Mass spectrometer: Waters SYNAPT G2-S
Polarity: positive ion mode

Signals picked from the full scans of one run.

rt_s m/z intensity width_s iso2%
432 982.238 6.2e2 2 -
432 1054.246 4.4e2 6 -
432 907.230 4.3e2 4 -
433 761.185 6.2e2 11 -
433 834.189 4.7e2 6 -
433 259.252 4.1e2 12 -
433 612.154 5.4e2 9 -
433 295.124 4.1e2 5 -
433 250.070 7.7e2 5 -
433 515.515 4.6e2 8 -
434 337.083 6.5e2 2 -
434 874.231 5.5e2 3 -
434 284.322 5.4e2 5 -
434 1054.249 4.6e2 2 -
435 907.218 8.3e2 4 -
435 980.232 6.9e2 9 -
435 161.022 4.7e2 2 -
436 252.029 4.9e2 7 -
436 361.078 3.9e2 4 -
436 136.011 4.8e2 2 -
436 77.006 3.7e2 6 -
438 427.070 3.7e2 6 -
438 161.048 6.5e2 4 -
438 132.015 5.5e2 8 -
438 253.027 4.0e2 6 -
440 152.115 6.0e2 9 -
440 835.208 3.7e2 8 -
440 873.225 5.8e2 21 -
440 281.142 5.3e2 3 -
440 150.024 4.6e2 3 -
440 948.243 6.4e2 4 -
440 255.129 4.1e2 7 -
441 906.220 6.9e2 5 -
441 107.015 5.5e2 7 -
441 686.180 5.4e2 2 -
441 354.156 6.3e2 12 -
441 910.214 4.7e2 3 -
441 536.144 4.0e2 5 -
441 981.244 3.8e2 2 -
442 834.204 6.4e2 2 -
442 252.108 4.9e2 6 -
442 1021.257 4.2e2 16 -
442 949.237 4.7e2 2 -
443 337.087 5.2e2 1 -
443 687.172 6.2e2 2 -
443 136.011 5.3e2 7 -
443 238.019 4.6e2 4 -
443 688.167 4.0e2 2 -
443 981.231 6.2e2 15 -
443 336.989 4.7e2 3 -
444 907.208 7.0e2 3 -
444 217.044 5.4e2 5 -
444 118.001 4.8e2 3 -
445 281.143 8.1e2 19 -
445 455.099 4.8e2 3 -
445 445.071 3.9e2 4 -
445 252.028 3.8e2 6 -
446 687.168 6.3e2 10 -
446 161.049 4.7e2 5 -
446 132.014 4.3e2 5 -
446 1055.240 3.8e2 1 -
446 611.159 6.5e2 8 -
446 980.232 6.4e2 10 -
446 137.005 5.3e2 2 -
446 192.071 4.9e2 2 -
446 347.169 6.4e2 1 -
446 835.200 5.8e2 8 -
446 255.129 3.9e2 3 -
446 947.239 4.2e2 11 -
446 237.059 3.7e2 6 -
447 427.062 5.6e2 15 -
447 163.038 7.1e2 16 -
447 182.188 4.2e2 2 -
447 983.228 3.9e2 7 -
447 361.082 5.2e2 6 -
447 949.238 4.0e2 7 -
447 982.239 3.9e2 5 -
447 418.051 3.9e2 2 -
448 527.040 4.3e2 3 -
448 350.104 3.9e2 4 -
448 417.051 8.1e2 8 -
448 367.222 4.3e2 7 -
448 445.076 5.9e2 11 -
448 173.172 5.3e2 5 -
448 324.180 4.0e2 7 -
451 313.029 4.6e2 10 -
452 263.050 3.9e2 16 -
452 142.036 3.9e2 5 -
452 265.195 4.9e2 2 -
453 1056.239 3.9e2 8 -
454 341.209 4.5e2 7 -
454 219.080 4.9e2 4 -
454 216.212 4.8e2 8 -
454 329.000 4.5e2 3 -
454 161.049 3.8e2 7 -
456 295.122 5.0e2 11 -
456 1023.252 4.9e2 1 -
456 906.201 4.8e2 3 -
456 447.114 4.2e2 6 -
456 255.027 4.0e2 5 -
